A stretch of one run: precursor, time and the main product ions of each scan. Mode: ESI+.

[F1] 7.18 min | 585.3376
  [99.0417, 4]
  [102.0956, 7]
  [115.0385, 7]
  [123.1179, 8]
  [124.1168, 5]
  [147.0866, 5]
  [159.0652, 13]
  [166.1715, 6]
  [176.0932, 7]
  [184.9896, 4]
  [203.1158, 4]
  [216.1224, 100]
  [217.1262, 12]
  [231.0131, 6]
  [242.1419, 6]
  [276.9544, 4]
  [279.8573, 4]
  [288.0795, 4]
  [303.1544, 5]
  [324.2177, 6]
  [337.6616, 4]
  [371.2141, 9]
  [372.2199, 5]
  [372.9715, 4]
  [393.9284, 6]
  [442.6577, 6]
  [539.3428, 4]
  [585.3362, 14]

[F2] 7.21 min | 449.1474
  [98.9843, 9]
  [136.0731, 7]
  [139.1168, 8]
  [151.0170, 10]
  [163.0167, 22]
  [164.0214, 7]
  [169.0753, 10]
  [172.9783, 8]
  [175.0141, 14]
  [181.0230, 21]
  [184.9463, 7]
  [198.1226, 8]
  [208.9521, 10]
  [211.0122, 7]
  [227.0620, 7]
  [249.9915, 7]
  [252.9048, 11]
  [258.0660, 7]
  [308.9319, 7]
  [335.7242, 7]
  [337.0229, 100]
  [338.0248, 30]
  [360.1808, 7]
  [391.2415, 7]
  [393.0835, 63]
  [394.0884, 12]
  [395.1017, 7]
  [403.8320, 7]

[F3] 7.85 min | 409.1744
  [102.9239, 7]
  [113.9628, 14]
  [118.9883, 8]
  [120.0839, 14]
  [132.9806, 10]
  [133.0586, 7]
  [150.0580, 8]
  [170.9238, 12]
  [175.9592, 9]
  [176.0067, 8]
  [200.9821, 9]
  [206.9309, 7]
  [218.0776, 8]
  [222.9582, 7]
  [227.0562, 9]
  [242.0455, 9]
  [252.8987, 9]
  [256.8921, 7]
  [267.0125, 8]
  [275.1606, 8]
  [305.9687, 7]
  [309.1593, 9]
  [322.0659, 7]
  [325.9886, 8]
  [339.2017, 8]
  [355.3596, 11]
  [382.6956, 8]
  [409.1745, 100]

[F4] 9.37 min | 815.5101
  [115.9540, 8]
  [117.9689, 8]
  [121.0620, 8]
  [132.0742, 8]
  [144.0678, 11]
  [151.1071, 10]
  [177.1031, 7]
  [229.1222, 8]
  [300.1088, 7]
  [335.2691, 7]
  [339.2273, 10]
  [342.8551, 8]
  [343.2086, 7]
  [376.2119, 8]
  [454.2579, 8]
  [462.0205, 11]
  [467.8427, 7]
  [516.9834, 11]
  [534.8297, 10]
  [561.8699, 8]
  [565.7838, 7]
  [622.0278, 8]
  [633.7285, 7]
  [637.6538, 9]
  [640.9971, 7]
  [663.1027, 9]
  [794.2482, 8]
  [815.5079, 100]

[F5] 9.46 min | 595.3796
  [111.0439, 6]
  [117.9580, 5]
  [140.0775, 4]
  [142.0578, 5]
  [155.0479, 5]
  [207.1366, 5]
  [211.0468, 5]
  [211.1970, 6]
  [214.1255, 4]
  [250.9606, 5]
  [275.0383, 4]
  [288.9472, 5]
  [303.1507, 4]
  [325.0663, 5]
  [343.0609, 6]
  [372.3839, 4]
  [382.7262, 4]
  [393.1194, 8]
  [398.9161, 5]
  [409.0066, 4]
  [413.0053, 4]
  [458.9565, 4]
  [467.8550, 4]
  [472.0144, 7]
  [476.9736, 4]
  [505.2595, 5]
  [509.2608, 11]
  [595.3831, 100]

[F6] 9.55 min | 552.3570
  [111.0418, 15]
  [114.9647, 19]
  [135.0313, 19]
  [147.9172, 11]
  [153.0440, 14]
  [171.0978, 10]
  [172.0850, 12]
  [188.0717, 15]
  [195.9901, 12]
  [213.0649, 10]
  [215.0926, 12]
  [229.1972, 11]
  [244.9556, 10]
  [285.0298, 14]
  [300.8391, 11]
  [311.9551, 13]
  [331.0263, 12]
  [331.1783, 10]
  [389.7875, 14]
  [397.7971, 13]
  [421.8449, 11]
  [426.2341, 13]
  [444.1605, 10]
  [482.8452, 11]
  [492.1212, 17]
  [516.6574, 13]
  [546.2286, 21]
  [552.3581, 100]

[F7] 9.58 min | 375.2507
  [113.9330, 6]
  [118.9643, 8]
  [137.9699, 11]
  [159.0396, 5]
  [162.0299, 6]
  [169.0157, 6]
  [171.0814, 10]
  [175.1503, 10]
  [184.9733, 5]
  [191.0831, 8]
  [192.0242, 5]
  [202.1053, 7]
  [203.0704, 7]
  [231.9507, 9]
  [235.9621, 7]
  [247.0481, 6]
  [248.0993, 7]
  [249.1134, 9]
  [257.1150, 9]
  [259.1339, 7]
  [292.1398, 9]
  [295.1894, 6]
  [300.9702, 7]
  [314.1997, 6]
  [332.2067, 5]
  [351.9341, 6]
  [371.8930, 5]
  [375.2520, 100]

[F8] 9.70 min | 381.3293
  [95.0033, 16]
  [111.0357, 24]
  [113.0166, 18]
  [124.0755, 9]
  [126.9759, 9]
  [127.0311, 18]
  [129.0253, 7]
  [129.0477, 30]
  [131.0250, 19]
  [145.0438, 17]
  [146.0490, 7]
  [147.0229, 7]
  [148.0648, 9]
  [151.1925, 11]
  [168.9847, 8]
  [169.0856, 9]
  [170.9652, 7]
  [249.8720, 7]
  [254.0665, 8]
  [295.1928, 7]
  [335.2433, 8]
  [347.2909, 14]
  [348.2956, 8]
  [363.3114, 16]
  [364.3194, 11]
  [365.2995, 12]
  [379.1482, 8]
  [381.3279, 100]

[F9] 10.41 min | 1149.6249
  [97.0276, 5]
  [123.1183, 5]
  [138.0610, 6]
  [162.0147, 5]
  [162.0757, 9]
  [185.0435, 4]
  [244.9430, 4]
  [261.0381, 19]
  [262.2509, 4]
  [280.2600, 5]
  [298.2722, 9]
  [314.2679, 9]
  [338.1071, 6]
  [382.8856, 5]
  [437.0739, 5]
  [534.4835, 6]
  [551.1700, 4]
  [552.4971, 100]
  [553.5007, 54]
  [554.5033, 11]
  [555.5081, 7]
  [598.1348, 14]
  [598.2108, 6]
  [599.1378, 8]
  [728.5131, 6]
  [812.5552, 4]
  [905.8087, 5]
  [1149.6290, 28]

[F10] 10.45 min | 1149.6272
  [119.0879, 3]
  [162.0761, 10]
  [261.0376, 14]
  [262.0366, 5]
  [262.2554, 4]
  [263.2364, 3]
  [280.2672, 4]
  [298.2744, 4]
  [299.2748, 2]
  [314.2615, 2]
  [406.3650, 2]
  [437.0711, 3]
  [534.4827, 5]
  [535.4904, 2]
  [552.4975, 100]
  [553.4985, 38]
  [553.6664, 2]
  [554.5082, 13]
  [598.1395, 14]
  [599.1384, 4]
  [765.2659, 2]
  [1147.6498, 2]
  [1149.6262, 19]

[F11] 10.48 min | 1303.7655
  [118.9708, 10]
  [126.0590, 8]
  [132.1015, 8]
  [144.0662, 8]
  [163.0567, 9]
  [204.0853, 19]
  [205.0943, 10]
  [205.2011, 8]
  [261.0415, 9]
  [282.1437, 9]
  [298.2794, 8]
  [325.1239, 8]
  [352.9160, 9]
  [449.9370, 8]
  [649.3449, 9]
  [650.6477, 11]
  [662.8463, 16]
  [664.6226, 100]
  [665.6288, 36]
  [667.6192, 14]
  [667.6685, 12]
  [668.6280, 8]
  [808.2731, 9]
  [832.8378, 13]
  [843.6777, 9]
  [1066.1709, 9]
  [1070.5773, 11]
  [1135.3501, 8]

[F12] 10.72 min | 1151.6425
  [109.0291, 5]
  [114.0519, 4]
  [126.0559, 5]
  [162.0770, 21]
  [162.1008, 7]
  [163.0808, 6]
  [175.1266, 4]
  [219.2122, 6]
  [245.0738, 6]
  [261.0377, 10]
  [265.2672, 5]
  [279.1624, 6]
  [282.2788, 8]
  [300.2950, 6]
  [314.2679, 6]
  [338.1117, 5]
  [381.3427, 5]
  [536.4964, 6]
  [539.6867, 5]
  [553.2026, 5]
  [554.5118, 100]
  [555.5154, 39]
  [556.5148, 9]
  [593.7938, 4]
  [598.1381, 14]
  [643.8035, 5]
  [898.7316, 4]
  [1151.6444, 10]

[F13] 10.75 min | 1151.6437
  [162.0771, 13]
  [163.0846, 6]
  [170.9575, 7]
  [261.0360, 29]
  [262.0387, 5]
  [280.2631, 5]
  [338.1147, 5]
  [479.1997, 5]
  [536.4936, 7]
  [553.2917, 5]
  [554.5146, 100]
  [554.6956, 5]
  [555.5176, 47]
  [556.5312, 13]
  [556.6032, 5]
  [559.8776, 6]
  [560.0988, 5]
  [590.5956, 10]
  [598.1337, 7]
  [664.6166, 6]
  [687.7916, 5]
  [770.1804, 6]
  [829.4099, 5]
  [899.8588, 6]
  [925.4531, 5]
  [1013.2562, 7]
  [1146.4584, 5]
  [1151.6420, 15]

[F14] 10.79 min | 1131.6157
  [111.9194, 5]
  [119.0868, 7]
  [127.0385, 5]
  [128.0380, 4]
  [162.0764, 35]
  [261.0353, 48]
  [262.0432, 6]
  [262.2537, 51]
  [263.2542, 6]
  [338.1087, 6]
  [350.3013, 5]
  [515.2395, 4]
  [516.4760, 56]
  [517.1685, 4]
  [517.4817, 21]
  [534.4875, 100]
  [534.5571, 5]
  [535.4901, 45]
  [536.4940, 12]
  [537.4970, 5]
  [598.1347, 13]
  [599.1396, 13]
  [776.5093, 9]
  [778.5110, 5]
  [952.5398, 14]
  [953.5439, 6]
  [954.5195, 5]
  [1131.6130, 27]

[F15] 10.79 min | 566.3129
  [95.0867, 11]
  [98.0567, 10]
  [98.9863, 8]
  [102.0583, 10]
  [109.0333, 15]
  [116.0760, 9]
  [119.0888, 10]
  [161.1343, 10]
  [162.0759, 34]
  [163.0618, 8]
  [164.0407, 11]
  [167.1469, 8]
  [173.1431, 17]
  [245.2251, 8]
  [246.2260, 13]
  [261.0381, 18]
  [262.2524, 100]
  [263.2525, 36]
  [274.2502, 8]
  [278.9267, 8]
  [281.3060, 9]
  [299.3169, 9]
  [310.3134, 9]
  [351.3116, 11]
  [486.4465, 8]
  [516.4792, 39]
  [517.4813, 14]
  [534.4901, 18]

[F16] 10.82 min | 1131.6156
  [162.0736, 30]
  [162.1211, 13]
  [163.0516, 6]
  [163.0775, 8]
  [261.0357, 45]
  [262.0511, 15]
  [262.2549, 35]
  [263.2594, 8]
  [292.2673, 8]
  [296.2509, 10]
  [437.1030, 7]
  [516.4746, 75]
  [517.4778, 17]
  [518.4801, 7]
  [526.9222, 7]
  [530.9372, 6]
  [532.2667, 7]
  [534.4888, 100]
  [535.4907, 46]
  [536.4915, 10]
  [598.1376, 21]
  [759.7374, 6]
  [776.5081, 11]
  [777.5020, 7]
  [777.7644, 7]
  [952.5356, 16]
  [952.6135, 8]
  [1131.6108, 16]

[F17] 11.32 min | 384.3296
  [97.0708, 8]
  [112.0394, 11]
  [118.0250, 9]
  [119.9510, 7]
  [120.0491, 8]
  [129.0254, 7]
  [129.0501, 9]
  [129.0977, 7]
  [130.0493, 8]
  [132.0490, 9]
  [148.0322, 9]
  [150.1505, 14]
  [157.1148, 11]
  [160.0116, 10]
  [162.1339, 12]
  [163.0415, 10]
  [165.9410, 7]
  [174.9821, 10]
  [184.0470, 10]
  [229.9807, 8]
  [237.0019, 15]
  [264.8628, 10]
  [272.0395, 7]
  [279.1261, 7]
  [333.2552, 8]
  [366.3086, 11]
  [382.3345, 8]
  [384.3272, 100]

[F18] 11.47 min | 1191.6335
  [126.0546, 5]
  [127.0634, 5]
  [138.0518, 7]
  [168.0585, 4]
  [186.0760, 7]
  [204.0878, 15]
  [298.2686, 7]
  [338.1696, 4]
  [346.2357, 4]
  [432.8566, 5]
  [534.7789, 4]
  [545.5460, 7]
  [552.4988, 100]
  [553.5002, 20]
  [553.5772, 4]
  [554.5059, 5]
  [555.5236, 6]
  [556.5724, 4]
  [556.7019, 4]
  [640.1546, 5]
  [812.5067, 5]
  [812.5475, 4]
  [813.5504, 5]
  [814.5148, 4]
  [918.8720, 5]
  [988.5568, 4]
  [1001.8960, 4]
  [1141.6904, 4]

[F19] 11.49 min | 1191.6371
  [126.0524, 9]
  [138.0508, 8]
  [162.0731, 8]
  [168.0651, 8]
  [186.0780, 6]
  [198.9688, 7]
  [203.0989, 7]
  [204.0863, 18]
  [205.0909, 7]
  [299.2758, 7]
  [393.9403, 8]
  [437.0658, 14]
  [484.1486, 8]
  [508.7611, 11]
  [534.4807, 9]
  [535.5026, 6]
  [550.8487, 9]
  [552.4980, 100]
  [553.2780, 7]
  [553.5046, 36]
  [554.5159, 9]
  [573.5239, 6]
  [650.6126, 7]
  [720.6464, 6]
  [734.8552, 9]
  [806.4375, 9]
  [843.5281, 9]
  [1077.2959, 9]

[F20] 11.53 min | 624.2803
  [331.9521, 5]
  [351.9577, 2]
  [353.9530, 3]
  [393.9704, 6]
  [395.9603, 2]
  [413.9777, 3]
  [415.9728, 5]
  [455.9848, 4]
  [475.9972, 4]
  [477.9872, 7]
  [478.9765, 2]
  [540.0050, 17]
  [558.0137, 8]
  [622.0294, 100]

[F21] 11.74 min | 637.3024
  [93.0713, 7]
  [114.0561, 5]
  [121.1035, 7]
  [133.1066, 9]
  [133.9706, 5]
  [134.0137, 5]
  [151.0141, 13]
  [169.9839, 5]
  [175.0161, 5]
  [186.0782, 7]
  [213.0649, 5]
  [243.1695, 6]
  [313.1244, 6]
  [321.0173, 6]
  [340.1871, 5]
  [343.0905, 5]
  [362.0169, 6]
  [363.0732, 6]
  [366.0381, 7]
  [366.6623, 6]
  [416.0294, 5]
  [424.0081, 5]
  [449.1455, 19]
  [476.1273, 5]
  [581.2437, 11]
  [582.2438, 15]
  [635.2906, 6]
  [637.3033, 100]

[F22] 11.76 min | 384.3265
  [113.0793, 11]
  [114.9668, 7]
  [121.9738, 7]
  [124.0910, 10]
  [132.0483, 12]
  [148.0430, 6]
  [151.1119, 10]
  [184.9760, 7]
  [186.0349, 9]
  [189.1066, 12]
  [225.1515, 7]
  [227.0890, 7]
  [234.1636, 8]
  [257.0640, 6]
  [257.8999, 7]
  [258.8715, 7]
  [268.8936, 7]
  [283.1297, 7]
  [288.9912, 9]
  [292.1161, 9]
  [309.9112, 7]
  [311.7972, 7]
  [320.2306, 8]
  [364.3208, 9]
  [365.2664, 7]
  [368.2937, 9]
  [382.3342, 13]
  [384.3283, 100]

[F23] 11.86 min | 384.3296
  [109.0230, 5]
  [122.0662, 10]
  [129.0254, 5]
  [132.0491, 6]
  [132.9725, 5]
  [132.9898, 6]
  [166.0563, 6]
  [169.9245, 6]
  [171.0435, 5]
  [179.9778, 5]
  [190.9789, 6]
  [191.9391, 5]
  [211.0095, 6]
  [226.1105, 6]
  [231.0314, 5]
  [243.2969, 5]
  [245.9559, 6]
  [251.1910, 5]
  [271.9674, 5]
  [282.9093, 5]
  [300.0848, 5]
  [316.2653, 5]
  [320.2060, 5]
  [323.7918, 6]
  [364.3402, 6]
  [367.2874, 9]
  [381.1569, 6]
  [384.3299, 100]

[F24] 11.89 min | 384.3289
  [74.0434, 10]
  [75.9166, 7]
  [95.0732, 13]
  [101.0444, 14]
  [101.9358, 10]
  [101.9920, 12]
  [115.9604, 7]
  [125.0809, 7]
  [132.0421, 14]
  [145.0571, 8]
  [159.0221, 7]
  [160.9890, 7]
  [164.9257, 13]
  [179.1118, 8]
  [187.0833, 7]
  [200.0444, 7]
  [210.8535, 6]
  [240.9207, 7]
  [241.0874, 7]
  [261.9712, 6]
  [272.1280, 11]
  [292.8507, 8]
  [300.7946, 8]
  [324.3321, 8]
  [344.3403, 13]
  [366.3199, 7]
  [382.3349, 15]
  [384.3292, 100]

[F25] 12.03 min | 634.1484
  [149.0463, 19]
  [150.0481, 17]
  [167.0647, 17]
  [207.0109, 16]
  [218.0833, 20]
  [224.0590, 15]
  [227.0578, 15]
  [227.0830, 19]
  [228.9355, 14]
  [231.9811, 18]
  [242.0485, 14]
  [247.2139, 19]
  [247.9867, 30]
  [268.9935, 19]
  [300.0680, 16]
  [301.0591, 18]
  [328.0127, 19]
  [342.0418, 25]
  [355.0708, 26]
  [356.0688, 25]
  [357.0710, 52]
  [358.0682, 38]
  [359.0625, 20]
  [360.0450, 16]
  [361.0190, 22]
  [362.0241, 26]
  [373.1049, 14]
  [634.1492, 100]

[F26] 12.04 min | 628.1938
  [147.0701, 13]
  [149.0456, 9]
  [167.0553, 8]
  [208.0272, 10]
  [223.0626, 47]
  [224.0667, 7]
  [225.0437, 30]
  [267.0029, 17]
  [268.0036, 8]
  [268.9909, 9]
  [281.0512, 32]
  [285.0119, 36]
  [286.0092, 19]
  [287.0091, 10]
  [297.0960, 8]
  [299.0636, 34]
  [300.0642, 18]
  [343.0003, 9]
  [355.0712, 100]
  [356.0719, 27]
  [357.0684, 18]
  [358.0684, 7]
  [359.0300, 21]
  [360.0275, 13]
  [371.0994, 23]
  [372.0985, 10]
  [373.0982, 9]
  [429.0854, 12]

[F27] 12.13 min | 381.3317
  [111.0353, 46]
  [112.0394, 29]
  [113.0350, 20]
  [116.0653, 23]
  [119.9880, 22]
  [127.0296, 41]
  [129.0471, 49]
  [132.0465, 19]
  [145.0430, 23]
  [147.0359, 27]
  [149.9312, 33]
  [152.1402, 27]
  [154.0410, 17]
  [157.9933, 35]
  [171.0355, 25]
  [179.1836, 25]
  [186.9609, 27]
  [190.9696, 39]
  [204.9448, 32]
  [212.9954, 27]
  [285.1609, 34]
  [289.1570, 34]
  [313.1469, 32]
  [347.2851, 16]
  [363.3285, 95]
  [364.3095, 23]
  [375.1673, 21]
  [381.3272, 100]

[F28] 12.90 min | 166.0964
  [47.9699, 8]
  [77.0434, 11]
  [81.0579, 18]
  [83.0590, 15]
  [91.0575, 22]
  [93.0695, 11]
  [98.0725, 13]
  [103.0523, 11]
  [107.0627, 21]
  [109.0749, 10]
  [120.0826, 47]
  [121.0770, 12]
  [123.0880, 18]
  [124.0877, 100]
  [125.0703, 17]
  [125.0864, 21]
  [126.0947, 8]
  [132.0642, 8]
  [133.0700, 12]
  [135.0799, 8]
  [137.1049, 15]
  [147.1083, 8]
  [148.0806, 15]
  [149.1095, 10]
  [163.0872, 10]
  [164.1197, 16]
  [166.0940, 6]

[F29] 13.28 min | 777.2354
  [207.0334, 21]
  [221.0909, 11]
  [222.0890, 11]
  [223.0643, 34]
  [239.0924, 14]
  [281.0509, 21]
  [285.0094, 42]
  [287.0093, 16]
  [297.0841, 15]
  [299.0648, 54]
  [300.0651, 12]
  [301.0565, 9]
  [341.0205, 50]
  [342.0170, 10]
  [355.0705, 100]
  [356.0662, 47]
  [357.0666, 48]
  [359.0321, 45]
  [360.0335, 16]
  [361.0259, 12]
  [371.0998, 49]
  [372.1009, 14]
  [373.0878, 10]
  [415.0359, 10]
  [429.0881, 20]
  [431.0892, 14]
  [445.1199, 25]
  [775.0827, 11]

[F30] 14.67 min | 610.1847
  [149.0448, 21]
  [169.0503, 11]
  [221.0860, 25]
  [222.0829, 19]
  [223.0764, 10]
  [227.0473, 12]
  [239.0960, 39]
  [267.0005, 48]
  [268.0012, 14]
  [281.0502, 30]
  [282.0450, 11]
  [285.0103, 39]
  [286.0069, 20]
  [287.0061, 14]
  [299.0648, 43]
  [344.9746, 18]
  [355.0697, 100]
  [356.0716, 24]
  [357.0653, 22]
  [359.0316, 13]
  [373.1011, 10]
  [400.9825, 26]
  [401.9836, 13]
  [402.9995, 13]
  [415.0357, 23]
  [418.9984, 20]
  [420.0058, 12]
  [420.9983, 16]

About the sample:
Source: Solanum tuberosum
Instrument: maXis Impact
Study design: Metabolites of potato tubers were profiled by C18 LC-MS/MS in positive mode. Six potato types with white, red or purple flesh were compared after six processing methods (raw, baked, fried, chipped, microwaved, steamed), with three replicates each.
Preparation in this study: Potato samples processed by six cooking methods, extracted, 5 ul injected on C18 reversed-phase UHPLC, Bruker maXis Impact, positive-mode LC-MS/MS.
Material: potato tuber
Treatment: raw (unprocessed)
Strain: Russet Burbank
Flesh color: White
Method: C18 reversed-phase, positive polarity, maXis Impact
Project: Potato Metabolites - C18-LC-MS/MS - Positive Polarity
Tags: Potato metabolites
